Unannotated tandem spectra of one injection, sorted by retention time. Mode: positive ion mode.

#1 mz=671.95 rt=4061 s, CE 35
(253.20, 24)
(353.44, 34)
(371.45, 26)
(473.12, 44)
(500.33, 41)
(533.02, 40)
(539.66, 31)
(563.24, 25)
(567.28, 37)
(582.27, 100)
(583.18, 26)
(609.24, 28)
(627.23, 27)
(653.24, 40)

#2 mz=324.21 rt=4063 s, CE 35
(212.09, 4)
(268.09, 100)

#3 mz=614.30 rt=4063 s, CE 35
(254.21, 16)
(292.01, 16)
(411.04, 16)
(416.45, 17)
(456.56, 15)
(467.45, 16)
(481.46, 17)
(525.50, 23)
(567.51, 35)
(577.89, 32)
(595.41, 24)
(596.28, 100)
(597.31, 25)
(605.16, 20)

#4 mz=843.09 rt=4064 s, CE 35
(325.02, 33)
(402.49, 37)
(429.28, 29)
(565.19, 20)
(599.30, 19)
(604.15, 22)
(613.38, 24)
(770.29, 25)
(776.74, 25)
(786.48, 31)
(805.24, 35)
(806.63, 100)
(817.17, 28)
(822.77, 24)

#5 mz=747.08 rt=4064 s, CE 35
(233.34, 44)
(250.09, 55)
(446.06, 47)
(551.34, 71)
(584.63, 61)
(623.16, 55)
(658.38, 59)
(708.26, 61)
(714.22, 55)
(715.12, 61)
(724.02, 53)
(728.25, 100)
(729.52, 58)
(738.25, 49)

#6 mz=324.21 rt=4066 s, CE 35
(211.98, 4)
(268.15, 100)
(306.23, 3)

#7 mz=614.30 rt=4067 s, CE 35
(283.24, 16)
(306.48, 18)
(448.65, 15)
(482.14, 12)
(542.15, 40)
(547.26, 24)
(552.08, 22)
(555.33, 26)
(577.93, 15)
(582.12, 14)
(585.21, 16)
(595.29, 24)
(596.32, 100)
(597.18, 39)

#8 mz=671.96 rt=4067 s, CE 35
(283.14, 28)
(307.07, 20)
(491.27, 30)
(499.34, 22)
(525.41, 21)
(567.07, 68)
(583.54, 22)
(607.29, 33)
(623.77, 30)
(628.53, 25)
(633.21, 41)
(653.32, 100)
(654.32, 21)
(654.94, 29)

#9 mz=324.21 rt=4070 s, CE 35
(211.98, 3)
(268.14, 100)
(306.26, 3)

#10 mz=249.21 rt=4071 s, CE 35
(100.88, 4)
(114.91, 37)
(116.83, 12)
(159.06, 4)
(172.89, 100)
(175.06, 8)
(188.99, 4)
(203.09, 6)
(205.05, 4)
(207.19, 3)
(208.06, 3)
(213.09, 3)
(220.95, 6)
(231.01, 28)

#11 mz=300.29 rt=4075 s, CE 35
(283.25, 100)

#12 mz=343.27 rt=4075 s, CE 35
(307.24, 4)
(315.12, 9)
(325.26, 100)

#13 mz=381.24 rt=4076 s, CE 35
(251.14, 5)
(291.06, 5)
(307.25, 4)
(308.42, 6)
(321.11, 5)
(323.02, 7)
(335.17, 7)
(339.97, 4)
(363.29, 100)
(364.24, 5)

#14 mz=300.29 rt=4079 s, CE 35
(283.24, 100)

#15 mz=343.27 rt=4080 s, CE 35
(307.22, 5)
(315.05, 5)
(325.22, 100)
(326.36, 7)

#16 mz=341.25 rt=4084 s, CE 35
(307.18, 4)
(315.22, 3)
(325.21, 100)
(326.31, 11)

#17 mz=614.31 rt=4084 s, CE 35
(230.12, 22)
(283.32, 15)
(301.25, 27)
(313.17, 16)
(328.33, 16)
(409.25, 15)
(424.18, 30)
(467.75, 24)
(508.33, 15)
(576.17, 17)
(578.44, 18)
(595.78, 55)
(596.54, 100)
(597.53, 42)

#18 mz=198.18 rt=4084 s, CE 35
(68.89, 37)
(80.89, 36)
(82.86, 100)
(92.96, 35)
(94.89, 44)
(96.88, 74)
(99.96, 34)
(106.95, 60)
(110.93, 38)
(113.98, 24)
(120.91, 50)
(124.95, 21)
(128.01, 22)
(180.03, 51)

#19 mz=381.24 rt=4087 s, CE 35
(293.14, 3)
(308.22, 4)
(323.28, 4)
(335.26, 4)
(363.30, 100)

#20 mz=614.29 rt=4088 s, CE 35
(285.15, 26)
(323.36, 32)
(377.29, 40)
(418.75, 29)
(421.04, 43)
(494.46, 27)
(524.94, 42)
(554.81, 35)
(567.93, 36)
(570.41, 37)
(581.80, 59)
(586.49, 29)
(596.15, 100)
(597.27, 36)

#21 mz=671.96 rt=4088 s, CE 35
(283.34, 34)
(344.77, 23)
(351.38, 32)
(394.99, 31)
(452.58, 25)
(471.00, 25)
(491.16, 29)
(537.87, 31)
(565.41, 25)
(567.12, 100)
(569.36, 26)
(612.09, 43)
(653.38, 87)
(654.43, 99)

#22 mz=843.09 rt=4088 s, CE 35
(295.18, 55)
(300.38, 83)
(427.36, 44)
(641.27, 83)
(647.68, 54)
(651.07, 100)
(689.47, 66)
(729.10, 82)
(734.94, 92)
(762.45, 75)
(768.25, 69)
(779.11, 41)
(810.51, 54)
(825.29, 37)

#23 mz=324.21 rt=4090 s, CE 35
(212.10, 3)
(268.18, 100)

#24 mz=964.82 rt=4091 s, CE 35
(648.42, 8)
(657.28, 100)
(708.63, 11)
(909.72, 44)
(928.67, 14)
(946.13, 9)

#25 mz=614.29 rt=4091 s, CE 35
(235.19, 15)
(306.22, 15)
(335.06, 13)
(381.01, 15)
(416.29, 15)
(418.05, 14)
(438.24, 14)
(484.11, 19)
(491.98, 15)
(524.57, 18)
(532.68, 12)
(587.39, 27)
(595.56, 49)
(596.45, 100)

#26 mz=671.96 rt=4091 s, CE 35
(279.29, 33)
(297.21, 25)
(311.11, 22)
(337.42, 20)
(459.47, 56)
(483.08, 25)
(491.34, 43)
(513.35, 31)
(597.39, 21)
(638.76, 28)
(644.35, 22)
(653.21, 100)
(654.26, 22)
(655.43, 56)

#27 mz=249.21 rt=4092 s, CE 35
(100.89, 7)
(114.90, 39)
(116.96, 13)
(123.01, 3)
(134.91, 4)
(173.04, 100)
(174.96, 7)
(188.99, 6)
(193.17, 4)
(202.97, 8)
(221.15, 7)
(231.04, 23)

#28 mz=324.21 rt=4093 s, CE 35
(212.07, 4)
(268.12, 100)

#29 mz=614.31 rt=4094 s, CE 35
(426.27, 24)
(491.23, 17)
(528.26, 11)
(550.35, 11)
(564.78, 13)
(567.82, 18)
(578.00, 15)
(583.88, 12)
(586.04, 19)
(595.25, 31)
(596.27, 100)
(597.26, 13)
(599.93, 11)
(605.26, 12)

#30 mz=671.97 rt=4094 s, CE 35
(264.19, 23)
(369.17, 36)
(455.15, 26)
(473.46, 26)
(478.26, 25)
(491.14, 30)
(567.02, 39)
(574.12, 30)
(597.43, 36)
(635.97, 27)
(641.29, 34)
(648.76, 65)
(653.33, 100)
(654.57, 21)

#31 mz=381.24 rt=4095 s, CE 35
(218.92, 4)
(293.20, 4)
(308.41, 5)
(321.00, 3)
(323.27, 5)
(363.34, 100)

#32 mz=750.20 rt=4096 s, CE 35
(318.26, 26)
(471.56, 18)
(485.74, 25)
(512.44, 17)
(534.06, 20)
(605.59, 17)
(626.81, 18)
(658.33, 16)
(689.73, 20)
(713.89, 43)
(719.98, 33)
(731.32, 100)
(732.12, 28)
(740.86, 41)

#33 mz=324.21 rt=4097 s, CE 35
(212.10, 3)
(268.14, 100)

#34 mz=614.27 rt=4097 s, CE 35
(293.18, 31)
(300.32, 41)
(312.31, 40)
(323.05, 50)
(339.22, 35)
(465.50, 65)
(523.06, 43)
(541.62, 34)
(552.54, 50)
(567.09, 69)
(578.55, 45)
(595.41, 57)
(596.39, 100)
(597.50, 85)

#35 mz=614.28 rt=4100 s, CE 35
(300.14, 22)
(342.12, 19)
(415.29, 21)
(453.37, 20)
(514.29, 27)
(525.15, 25)
(553.44, 23)
(554.53, 51)
(555.70, 23)
(570.05, 20)
(578.21, 19)
(579.66, 20)
(596.36, 100)
(597.20, 37)

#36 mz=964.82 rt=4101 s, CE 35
(502.99, 18)
(644.05, 50)
(673.55, 63)
(767.98, 31)
(836.06, 7)
(862.08, 36)
(924.96, 100)
(936.64, 69)

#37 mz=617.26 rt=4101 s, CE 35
(299.13, 68)
(313.29, 4)
(452.34, 3)
(462.36, 16)
(478.22, 15)
(480.25, 99)
(569.44, 7)
(581.40, 11)
(584.25, 10)
(587.45, 3)
(599.38, 100)

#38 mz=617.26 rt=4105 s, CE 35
(299.16, 62)
(323.32, 3)
(437.18, 6)
(452.08, 3)
(457.29, 3)
(462.33, 36)
(478.40, 10)
(480.19, 100)
(559.74, 3)
(581.30, 15)
(598.69, 29)
(599.34, 86)

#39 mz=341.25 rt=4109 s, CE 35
(307.29, 4)
(325.24, 100)

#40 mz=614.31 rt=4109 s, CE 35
(267.18, 25)
(348.40, 49)
(451.05, 34)
(452.07, 36)
(464.64, 21)
(524.03, 37)
(565.79, 35)
(567.97, 40)
(576.12, 42)
(578.12, 19)
(584.23, 41)
(595.56, 36)
(596.50, 100)
(597.33, 29)

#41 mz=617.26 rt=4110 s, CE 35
(287.19, 5)
(299.27, 58)
(313.10, 6)
(341.18, 5)
(406.56, 4)
(462.35, 39)
(478.32, 24)
(480.13, 72)
(516.43, 5)
(529.25, 4)
(571.25, 6)
(581.33, 32)
(598.46, 9)
(599.26, 100)

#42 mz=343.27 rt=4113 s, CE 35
(307.21, 4)
(325.24, 100)

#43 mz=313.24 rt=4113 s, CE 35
(277.20, 8)
(295.20, 100)
(296.37, 5)

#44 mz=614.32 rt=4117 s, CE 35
(300.91, 21)
(324.08, 21)
(353.30, 33)
(361.32, 23)
(434.37, 23)
(447.22, 30)
(515.58, 22)
(521.60, 51)
(523.84, 45)
(533.32, 30)
(562.37, 28)
(568.16, 39)
(596.13, 100)
(597.21, 56)

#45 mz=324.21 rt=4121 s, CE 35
(212.10, 3)
(268.14, 100)

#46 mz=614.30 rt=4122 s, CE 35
(178.11, 23)
(356.29, 23)
(357.15, 21)
(380.69, 24)
(439.43, 21)
(457.07, 22)
(488.04, 36)
(492.28, 30)
(494.29, 30)
(514.75, 36)
(518.66, 28)
(553.84, 57)
(596.27, 51)
(597.24, 100)

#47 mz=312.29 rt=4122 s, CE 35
(294.29, 100)

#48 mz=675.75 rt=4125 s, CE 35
(434.45, 29)
(438.43, 35)
(469.09, 34)
(505.30, 29)
(576.23, 21)
(586.38, 21)
(602.08, 34)
(611.72, 41)
(615.60, 34)
(630.00, 29)
(639.69, 63)
(656.84, 35)
(657.65, 100)
(658.49, 32)

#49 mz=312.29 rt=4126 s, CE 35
(294.29, 100)

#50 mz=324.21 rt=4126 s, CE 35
(212.02, 4)
(268.13, 100)

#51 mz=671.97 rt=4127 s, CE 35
(278.33, 20)
(294.37, 14)
(381.54, 17)
(423.19, 21)
(441.24, 17)
(463.45, 19)
(509.28, 15)
(525.63, 14)
(572.54, 21)
(599.46, 14)
(605.60, 16)
(653.53, 100)
(654.47, 19)
(655.30, 17)

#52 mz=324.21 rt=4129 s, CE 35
(212.08, 4)
(268.16, 100)

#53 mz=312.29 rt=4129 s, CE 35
(294.27, 100)

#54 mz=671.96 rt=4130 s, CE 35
(237.19, 29)
(307.05, 26)
(395.11, 47)
(441.67, 45)
(481.22, 27)
(569.44, 30)
(610.58, 22)
(611.51, 49)
(635.48, 57)
(639.51, 35)
(640.69, 67)
(650.30, 22)
(653.39, 100)
(654.76, 68)

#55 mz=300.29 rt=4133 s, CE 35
(282.26, 100)

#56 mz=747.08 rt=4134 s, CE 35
(300.66, 37)
(453.41, 58)
(502.19, 40)
(510.28, 36)
(539.37, 42)
(544.04, 46)
(599.25, 41)
(617.24, 46)
(633.21, 54)
(702.62, 100)
(708.76, 61)
(723.50, 36)
(728.44, 41)
(729.47, 81)

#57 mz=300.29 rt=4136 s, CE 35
(282.28, 100)

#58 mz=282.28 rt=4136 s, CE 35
(92.94, 6)
(94.96, 7)
(96.87, 5)
(106.92, 5)
(108.97, 6)
(120.88, 8)
(123.02, 5)
(135.05, 8)
(148.96, 4)
(210.86, 5)
(247.27, 3)
(252.25, 58)
(264.26, 100)
(265.15, 15)

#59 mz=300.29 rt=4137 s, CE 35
(283.27, 100)

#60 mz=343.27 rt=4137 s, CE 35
(307.30, 4)
(325.22, 100)

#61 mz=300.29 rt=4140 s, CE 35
(282.27, 100)

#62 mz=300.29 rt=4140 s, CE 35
(283.27, 100)

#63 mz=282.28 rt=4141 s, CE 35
(92.94, 4)
(94.97, 7)
(106.88, 4)
(108.99, 5)
(120.99, 8)
(135.06, 8)
(211.10, 4)
(247.24, 4)
(252.26, 57)
(264.26, 100)
(265.37, 10)

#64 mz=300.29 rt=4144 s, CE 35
(283.28, 100)

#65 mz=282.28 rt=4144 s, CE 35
(80.90, 3)
(92.91, 4)
(94.96, 6)
(106.97, 4)
(108.98, 7)
(120.98, 7)
(135.05, 8)
(247.26, 4)
(252.23, 54)
(264.25, 100)
(265.24, 10)

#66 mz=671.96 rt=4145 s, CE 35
(283.41, 32)
(298.37, 39)
(346.28, 30)
(369.26, 54)
(418.42, 28)
(467.45, 26)
(482.78, 34)
(525.34, 30)
(567.35, 60)
(576.45, 55)
(613.71, 31)
(635.32, 30)
(653.07, 100)
(654.24, 43)

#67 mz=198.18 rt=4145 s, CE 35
(68.94, 46)
(78.93, 22)
(80.92, 47)
(82.86, 96)
(92.87, 37)
(94.89, 58)
(96.96, 100)
(99.98, 30)
(106.90, 59)
(110.89, 44)
(114.00, 39)
(121.04, 53)
(128.02, 27)
(180.05, 53)

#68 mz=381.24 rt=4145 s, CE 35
(293.26, 4)
(308.31, 4)
(321.23, 5)
(323.32, 5)
(363.31, 100)
(364.35, 4)
(372.80, 4)

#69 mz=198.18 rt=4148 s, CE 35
(66.88, 24)
(68.93, 48)
(80.91, 59)
(82.87, 96)
(92.95, 29)
(94.85, 60)
(96.85, 100)
(99.95, 32)
(107.00, 71)
(110.92, 44)
(114.04, 29)
(120.94, 45)
(128.05, 25)
(180.02, 73)

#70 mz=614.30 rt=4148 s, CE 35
(283.19, 39)
(293.25, 34)
(397.78, 71)
(403.28, 38)
(406.35, 35)
(434.23, 70)
(455.34, 38)
(537.36, 35)
(567.44, 100)
(587.14, 36)
(590.78, 53)
(596.29, 78)
(597.23, 39)
(614.57, 48)

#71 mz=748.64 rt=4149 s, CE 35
(282.31, 73)
(302.06, 53)
(409.99, 53)
(488.18, 37)
(580.59, 100)
(615.55, 36)
(659.48, 34)
(711.91, 80)
(716.70, 56)
(717.37, 68)
(719.16, 52)
(720.99, 47)
(729.89, 37)
(730.89, 44)

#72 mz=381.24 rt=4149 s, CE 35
(290.56, 5)
(293.19, 4)
(308.44, 6)
(321.15, 5)
(323.09, 6)
(344.61, 3)
(363.23, 100)
(364.24, 7)

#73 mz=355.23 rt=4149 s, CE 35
(225.15, 4)
(243.16, 5)
(267.12, 4)
(281.21, 4)
(313.70, 31)
(319.33, 5)
(337.20, 100)

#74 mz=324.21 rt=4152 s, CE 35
(212.01, 3)
(268.19, 100)

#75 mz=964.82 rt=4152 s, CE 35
(290.10, 9)
(381.36, 20)
(386.95, 15)
(600.57, 72)
(750.13, 7)
(753.34, 20)
(768.40, 37)
(774.25, 15)
(826.56, 100)
(839.48, 18)
(947.31, 37)

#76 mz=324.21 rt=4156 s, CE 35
(212.02, 4)
(268.15, 100)

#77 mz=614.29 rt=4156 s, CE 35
(292.13, 72)
(304.12, 53)
(310.18, 39)
(311.12, 40)
(403.07, 36)
(499.71, 41)
(542.59, 37)
(554.80, 59)
(567.99, 75)
(568.79, 74)
(583.18, 41)
(594.57, 56)
(596.47, 100)
(597.16, 64)

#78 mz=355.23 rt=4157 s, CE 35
(224.92, 3)
(243.26, 3)
(261.19, 4)
(266.96, 5)
(297.15, 3)
(309.21, 3)
(313.82, 38)
(319.25, 4)
(331.74, 6)
(337.32, 100)

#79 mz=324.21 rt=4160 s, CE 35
(268.14, 100)

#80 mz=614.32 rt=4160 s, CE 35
(227.97, 45)
(295.35, 54)
(306.24, 71)
(367.20, 47)
(414.95, 100)
(433.43, 54)
(477.12, 56)
(497.36, 91)
(499.62, 87)
(500.50, 64)
(525.89, 70)
(552.46, 45)
(561.42, 39)
(595.94, 64)

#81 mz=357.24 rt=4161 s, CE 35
(209.20, 4)
(245.13, 3)
(269.13, 4)
(282.97, 6)
(297.15, 3)
(315.20, 4)
(321.20, 9)
(339.23, 100)

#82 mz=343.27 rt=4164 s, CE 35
(307.24, 6)
(325.21, 100)

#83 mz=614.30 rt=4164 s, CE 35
(176.74, 21)
(426.00, 25)
(432.91, 27)
(442.46, 32)
(451.88, 26)
(456.42, 24)
(508.79, 20)
(541.89, 29)
(577.88, 33)
(590.91, 31)
(595.92, 44)
(596.72, 100)
(597.50, 29)
(599.55, 27)

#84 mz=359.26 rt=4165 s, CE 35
(120.91, 3)
(211.15, 4)
(251.24, 9)
(265.05, 3)
(271.02, 14)
(281.24, 3)
(309.69, 3)
(313.20, 5)
(323.15, 9)
(341.22, 100)
(349.78, 7)

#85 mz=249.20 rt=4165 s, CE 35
(100.91, 4)
(114.87, 34)
(116.92, 13)
(172.99, 100)
(175.02, 8)
(188.99, 4)
(190.84, 4)
(203.00, 7)
(207.90, 3)
(212.98, 3)
(221.06, 7)
(231.06, 24)

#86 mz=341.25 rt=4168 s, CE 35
(307.17, 5)
(325.23, 100)

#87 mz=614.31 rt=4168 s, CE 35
(220.80, 31)
(260.31, 31)
(369.18, 34)
(482.58, 27)
(525.75, 90)
(555.95, 27)
(567.35, 32)
(567.95, 27)
(569.14, 26)
(570.53, 44)
(578.09, 35)
(595.68, 72)
(596.73, 100)
(606.26, 37)

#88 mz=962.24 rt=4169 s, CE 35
(313.17, 100)
(519.39, 33)
(533.23, 72)
(775.87, 19)
(781.07, 37)
(815.53, 49)
(857.37, 44)
(869.67, 24)
(877.54, 20)
(882.80, 43)
(903.59, 29)
(915.57, 34)
(923.62, 57)
(943.64, 30)

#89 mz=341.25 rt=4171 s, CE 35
(307.24, 4)
(325.22, 100)

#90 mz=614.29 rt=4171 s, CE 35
(267.98, 26)
(367.64, 24)
(434.26, 17)
(436.16, 23)
(442.59, 18)
(523.67, 67)
(553.41, 33)
(556.55, 42)
(567.93, 51)
(572.00, 16)
(573.16, 21)
(592.28, 31)
(596.06, 100)
(597.59, 32)

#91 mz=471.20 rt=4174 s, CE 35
(161.01, 25)
(315.17, 8)
(335.17, 9)
(363.14, 8)
(365.15, 9)
(367.25, 52)
(381.27, 10)
(383.33, 25)
(391.24, 17)
(409.21, 37)
(425.26, 100)
(427.33, 66)
(435.35, 15)
(453.13, 28)

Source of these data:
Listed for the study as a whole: Daucus carota, Capsicum annuum, Malus pumila, Brassica oleracea var. italica
Acquired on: LTQ-FT (Thermo Fisher Scientific)
Sample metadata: tissue: peeled fruit; isolate: KDRI2022_SE62_KP011; organism: Citrus sinensis
Data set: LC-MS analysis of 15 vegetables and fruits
